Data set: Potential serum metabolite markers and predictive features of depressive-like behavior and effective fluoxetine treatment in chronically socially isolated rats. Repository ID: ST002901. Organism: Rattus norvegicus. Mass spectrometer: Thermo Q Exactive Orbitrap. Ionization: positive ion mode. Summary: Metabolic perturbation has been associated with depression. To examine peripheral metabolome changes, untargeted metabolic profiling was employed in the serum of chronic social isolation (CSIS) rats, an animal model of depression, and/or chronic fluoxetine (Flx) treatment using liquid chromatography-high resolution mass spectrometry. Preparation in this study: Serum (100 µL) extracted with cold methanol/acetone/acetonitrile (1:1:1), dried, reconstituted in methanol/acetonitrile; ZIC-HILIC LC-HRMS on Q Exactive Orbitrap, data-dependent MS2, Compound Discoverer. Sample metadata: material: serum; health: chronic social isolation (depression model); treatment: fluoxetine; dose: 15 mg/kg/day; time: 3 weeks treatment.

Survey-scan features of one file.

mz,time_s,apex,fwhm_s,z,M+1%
114.0912,1475,2.9e5,262,-,-
83.0402,1478,4.0e4,33,-,-
123.0908,1478,2.2e4,63,-,-
123.0551,1485,6.0e5,134,-,-
84.0572,1485,4.4e5,30,-,-
83.0710,1485,2.5e4,26,-,-
216.9224,1485,2.4e4,93,-,-
100.0789,1488,2.5e4,36,-,-
83.0694,1491,4.0e4,23,-,-
90.0548,1495,3.8e5,23,-,-
137.9982,1495,3.6e4,67,-,-
83.0805,1501,4.5e4,33,-,-
83.0412,1501,3.1e4,26,-,-
223.0144,1501,1.7e4,40,-,-
181.9879,1504,1.6e5,70,-,-
61.0286,1504,1.4e5,17,-,-
196.0036,1504,4.7e4,57,-,-
153.9931,1504,3.4e4,64,-,-
83.0804,1511,2.6e4,47,-,-
83.0682,1514,9.5e4,20,-,-
167.9983,1514,2.6e4,140,-,-
133.0632,1514,2.2e4,212,-,-
101.0609,1514,2.1e4,20,-,-
64.0159,1518,7.3e5,30,-,-
84.0573,1518,4.6e5,24,-,-
82.0480,1518,2.5e5,37,-,-
61.0286,1518,1.6e5,24,-,-
100.0789,1518,2.7e4,34,-,-
180.0864,1518,2.4e4,67,-,-
96.0572,1518,1.9e4,57,-,-
141.1132,1521,2.4e5,27,-,-
100.0728,1521,2.5e4,47,-,-
118.0861,1525,1.0e6,131,-,-
132.1017,1525,5.8e5,63,-,-
125.0150,1525,2.4e5,37,-,-
72.0807,1525,1.5e5,50,-,-
132.9869,1525,2.0e4,40,-,-
123.0913,1525,1.8e4,97,-,-
83.0809,1528,4.3e4,17,-,-
83.0401,1528,3.9e4,20,-,-
236.1638,1528,2.3e4,100,-,-
208.1328,1528,2.0e4,329,-,-
270.1905,1528,1.7e4,233,-,-
60.0560,1531,1.8e5,27,-,-
88.0392,1541,3.0e5,24,-,-
81.0427,1541,3.2e4,51,-,-
133.0631,1541,2.4e4,27,-,-
132.1017,1545,5.5e5,47,-,-
125.0150,1545,2.5e5,34,-,-
141.1132,1545,2.2e5,81,-,-
67.0417,1545,1.8e5,378,-,-
72.0807,1548,1.4e5,33,-,-
83.0400,1548,3.8e4,14,-,-
83.0576,1555,3.9e5,20,-,-
64.0159,1562,7.7e5,67,-,-
106.0455,1562,4.8e4,343,-,-
101.0607,1562,1.7e4,23,-,-
84.0573,1565,5.3e5,37,-,-
60.0559,1565,2.3e5,23,1,3
282.2784,1568,1.8e4,53,-,-
83.0684,1572,8.0e4,30,-,-
83.0651,1575,9.4e4,13,-,-
83.0803,1575,4.1e4,27,-,-
106.0524,1575,3.7e4,34,-,-
175.9539,1575,1.7e4,84,-,-
100.0789,1582,2.4e4,47,-,-
142.1166,1582,1.9e4,50,-,-
74.0600,1585,2.6e5,30,-,-
133.0631,1585,2.7e4,44,-,-
94.0651,1585,1.7e4,20,-,-
84.0573,1588,5.5e5,20,-,-
132.1017,1588,5.3e5,50,-,-
67.0417,1588,2.0e5,40,-,-
344.2271,1588,1.7e4,40,-,-
122.5470,1588,1.7e4,13,-,-
88.0391,1592,3.5e5,44,-,-
83.0398,1592,6.2e4,27,-,-
83.0811,1592,4.5e4,27,-,-
192.9441,1592,2.1e4,134,-,-
96.0572,1595,2.7e4,33,-,-
83.0577,1598,4.3e5,27,-,-
88.0755,1602,6.8e5,94,-,-
84.0573,1608,5.1e5,23,-,-
100.0721,1608,2.8e4,17,-,-
60.0446,1612,3.7e5,17,-,-
66.0339,1612,1.2e5,274,-,-
121.0394,1612,1.7e4,175,-,-
162.1122,1615,6.6e4,44,-,-
64.0159,1618,5.4e5,10,-,-
60.0446,1622,4.4e5,10,-,-
84.0574,1625,5.3e5,20,-,-
88.0392,1625,3.9e5,14,-,-
83.0521,1625,8.5e4,27,-,-
106.0524,1625,4.6e4,30,-,-
64.0159,1628,6.1e5,20,-,-
123.0551,1628,3.6e5,98,-,-
130.1589,1628,3.3e5,30,-,-
79.9898,1628,2.7e4,104,-,-
84.0806,1639,6.3e5,10,-,-
60.0446,1639,5.4e5,24,-,-
165.9252,1639,2.9e4,138,-,-
74.0964,1642,9.8e5,41,-,-
118.0861,1642,8.9e5,34,-,-
61.0398,1642,7.5e5,20,-,-
83.0579,1642,5.2e5,40,-,-
88.0391,1642,4.0e5,24,-,-
79.0290,1642,3.5e5,268,-,-
72.0808,1642,1.4e5,84,-,-
106.0523,1642,4.5e4,13,-,-
187.1262,1642,1.7e4,84,-,-
105.0422,1645,5.9e5,30,-,-
64.0159,1645,5.6e5,111,-,-
83.0517,1645,1.1e5,17,-,-
61.0286,1645,8.4e4,105,-,-
104.0367,1645,1.7e4,51,-,-
132.1019,1652,6.5e5,14,-,-
60.0446,1656,6.0e5,14,1,4
133.0632,1656,3.2e4,57,-,-
61.0399,1662,7.3e5,13,-,-
132.1017,1669,7.0e5,24,-,-
81.0472,1669,5.7e4,95,-,-
141.1020,1669,3.6e4,54,-,-
84.0573,1672,7.2e5,54,-,-
88.0391,1672,5.6e5,24,-,-
105.0422,1672,5.6e5,84,-,-
102.0912,1672,2.3e5,410,-,-
238.1038,1672,3.2e4,30,-,-
118.0861,1676,9.8e5,24,-,-
146.9801,1676,7.4e5,128,-,-
130.0861,1676,3.7e5,124,-,-
124.0886,1676,4.5e4,20,-,-
100.0721,1676,4.3e4,40,-,-
133.0632,1676,3.1e4,27,-,-
137.9872,1676,2.6e4,34,-,-
128.9506,1676,2.4e4,30,-,-
105.9533,1676,2.1e4,144,-,-
82.0653,1676,1.9e4,17,-,-
72.0807,1679,1.6e5,74,1,6
83.0812,1679,6.0e4,17,-,-
76.0393,1679,5.3e4,133,-,-
67.0417,1683,2.2e5,88,-,-
132.1017,1686,6.7e5,30,-,-
300.2010,1686,1.8e4,165,-,-
60.0446,1689,9.0e5,14,-,-
108.0680,1689,3.6e5,244,-,-
83.0684,1689,1.2e5,30,-,-
82.0526,1689,4.7e4,322,-,-
191.9617,1689,2.3e4,78,-,-
74.0964,1693,6.7e5,24,-,-
83.0526,1693,9.8e4,34,-,-
141.9579,1693,5.0e4,182,-,-
110.5216,1693,3.3e4,40,-,-
103.0946,1693,2.1e4,24,-,-
811.6001,1693,1.8e4,57,-,-
80.0326,1693,1.7e4,108,-,-
385.3493,1693,1.7e4,67,-,-
131.5334,1699,4.0e4,115,-,-
89.0425,1699,2.5e4,151,-,-
223.1061,1699,1.9e4,155,-,-
136.9998,1699,1.7e4,98,-,-
84.0573,1703,9.0e5,37,-,-
84.0806,1703,8.3e5,81,-,-
130.0861,1703,3.6e5,20,-,-
82.0480,1703,2.8e5,54,-,-
83.0515,1703,8.4e4,47,-,-
130.5332,1703,4.0e4,57,-,-
133.0632,1703,3.3e4,75,-,-
232.9883,1703,3.0e4,54,-,-
68.0495,1703,2.0e4,279,-,-
195.0873,1703,2.0e4,82,-,-
249.1049,1703,1.7e4,54,-,-
92.0368,1709,2.8e4,209,-,-
83.0578,1713,8.0e5,61,-,-
74.0963,1713,5.8e5,13,-,-
110.0199,1713,4.1e5,88,-,-
241.0012,1713,2.9e4,61,-,-
94.0650,1713,2.8e4,23,-,-
87.0997,1713,2.6e4,24,-,-
137.9982,1713,1.7e4,131,-,-
146.9801,1716,5.2e5,152,-,-
67.0417,1716,2.3e5,30,-,-
328.9146,1716,2.3e4,74,-,-
83.0682,1720,1.2e5,47,-,-
109.0222,1720,3.2e4,84,-,-
782.5656,1720,2.3e4,106,-,-
270.1904,1720,1.8e4,88,-,-
104.1068,1723,1.4e6,20,-,-
84.0806,1723,8.4e5,27,-,-
88.0391,1723,5.9e5,71,-,-
390.3358,1723,1.1e5,123,-,-
83.0466,1723,4.2e4,34,-,-
62.0431,1723,2.7e4,78,-,-
369.3538,1723,2.3e4,123,-,-
84.0572,1726,9.4e5,55,1,5
102.0660,1726,2.4e5,167,-,-
83.0757,1726,3.4e4,83,-,-
230.9146,1726,2.8e4,84,-,-
282.2783,1726,1.9e4,71,-,-
101.0708,1730,2.0e5,61,-,-
83.0807,1730,7.6e4,27,-,-
199.9749,1730,3.6e4,112,-,-
83.0529,1733,9.9e4,24,-,-
83.0710,1733,4.5e4,44,-,-
129.1384,1733,1.7e4,109,-,-
83.0810,1737,6.5e4,24,-,-
215.9793,1737,4.8e4,79,-,-
83.1093,1737,2.9e4,99,-,-
111.0201,1737,2.4e4,112,-,-
74.0964,1740,5.2e5,31,-,-
342.3358,1740,4.6e5,58,1,23
130.0861,1740,4.3e5,41,-,-
370.3671,1740,2.9e5,27,1,24
366.3358,1740,2.7e5,51,1,23
213.9825,1740,1.3e5,133,-,-
118.1225,1740,9.4e4,58,-,-
172.9560,1740,8.7e4,133,-,-
368.3516,1740,8.6e4,81,-,-
391.3389,1740,4.4e4,51,-,-
758.5664,1740,3.8e4,129,1,66
356.3514,1740,3.5e4,88,-,-
256.1750,1740,2.5e4,95,-,-
122.0790,1740,2.0e4,24,-,-
283.2625,1740,2.0e4,20,-,-
60.0446,1743,1.5e6,85,1,3
61.0398,1743,1.2e6,119,-,-
83.0645,1743,2.2e5,51,-,-
83.0521,1743,1.8e5,17,-,-
72.0807,1743,1.3e5,59,-,-
145.0493,1743,4.0e4,58,-,-
109.5214,1743,2.5e4,68,-,-
236.0831,1743,1.7e4,27,-,-
83.0629,1747,9.1e5,72,-,-
83.0686,1747,1.5e5,14,-,-
83.0652,1747,1.5e5,51,-,-
84.0441,1747,1.0e5,95,-,-
100.0790,1747,3.5e4,41,-,-
810.5967,1747,2.8e4,123,-,-
786.5975,1747,2.4e4,126,-,-
205.0168,1747,2.3e4,14,-,-
225.9591,1747,2.3e4,89,-,-
811.5999,1757,1.8e4,45,-,-
83.0710,1761,8.7e4,14,-,-
83.0490,1761,6.7e4,65,-,-
96.0573,1761,3.1e4,190,-,-
84.0573,1764,7.8e5,28,-,-
100.0721,1764,2.9e4,88,-,-
83.0115,1764,2.4e4,24,-,-
82.0480,1767,2.3e5,24,-,-
186.9297,1771,2.1e4,121,-,-
104.1068,1774,1.4e6,14,-,-
118.0860,1774,6.9e5,24,-,-
81.0473,1774,4.5e4,24,-,-
174.9531,1774,2.5e4,137,-,-
83.0404,1778,6.0e4,24,-,-
104.1068,1781,8.5e5,14,-,-
83.0702,1781,5.2e4,21,-,-
61.0399,1785,6.3e5,21,-,-
83.0398,1785,5.6e4,49,-,-
232.9115,1785,1.8e4,138,-,-
104.1068,1809,9.2e5,46,-,-
118.0861,1809,5.9e5,50,-,-
84.0573,1809,4.9e5,53,-,-
82.0481,1809,2.7e5,21,-,-
124.0886,1809,1.7e4,39,-,-
108.0680,1813,3.5e5,35,-,-
83.0817,1813,3.5e4,21,-,-
227.9559,1817,1.7e4,70,-,-
64.0160,1824,1.9e5,18,-,-
133.0632,1824,2.0e4,64,-,-
132.1019,1831,5.2e5,25,-,-
83.0814,1831,2.6e4,25,-,-
80.9478,1834,8.4e4,501,-,-
81.0472,1834,4.8e4,53,-,-
74.0964,1838,4.2e5,53,-,-
67.0417,1841,1.4e5,25,-,-
72.0807,1841,1.2e5,85,-,-
83.0627,1849,4.0e5,36,-,-
146.9801,1852,6.3e5,60,-,-
60.0446,1852,4.6e5,43,-,-
84.0573,1852,4.4e5,21,-,-
83.0801,1852,3.9e4,46,-,-
104.1068,1870,7.1e5,11,-,-
84.0573,1870,4.0e5,18,-,-
114.0548,1877,5.7e4,14,-,-
74.0964,1880,5.7e5,46,-,-
130.0861,1880,4.4e5,151,-,-
108.0680,1880,3.9e5,99,-,-
98.0599,1880,2.8e5,184,-,-
67.0417,1880,1.5e5,74,-,-
123.0551,1880,1.5e5,39,-,-
128.1068,1880,6.3e4,39,-,-
81.0423,1880,4.8e4,113,-,-
141.1020,1880,3.5e4,46,-,-
117.1020,1880,3.3e4,18,-,-
124.0887,1880,3.0e4,39,-,-
83.0811,1880,2.9e4,35,-,-
209.0539,1880,2.5e4,49,-,-
101.0726,1880,2.5e4,21,-,-
95.0571,1880,2.0e4,35,-,-
118.0861,1884,7.1e5,46,-,-
100.0782,1887,2.6e4,21,-,-
94.0619,1891,1.7e4,124,-,-
83.0684,1898,5.3e4,95,-,-
72.0807,1901,1.6e5,67,1,6
83.0802,1901,3.6e4,35,-,-
133.0632,1901,2.1e4,63,-,-
67.0292,1908,2.9e4,95,-,-
83.0761,1908,1.7e4,18,-,-
83.0806,1912,3.2e4,49,-,-
83.0399,1915,3.7e4,53,-,-
158.0961,1915,2.8e4,32,-,-
74.0964,1922,3.8e5,42,-,-
124.0886,1922,2.1e4,49,-,-
118.0861,1933,6.1e5,21,-,-
104.1068,1933,4.8e5,39,-,-
67.0417,1933,1.3e5,18,-,-
133.0632,1936,2.2e4,28,-,-
83.0577,1940,4.4e5,42,-,-
82.0480,1944,2.4e5,42,-,-
108.0680,1951,3.0e5,18,-,-
61.0398,1965,4.0e5,11,-,-
104.1068,1972,8.5e5,39,-,-
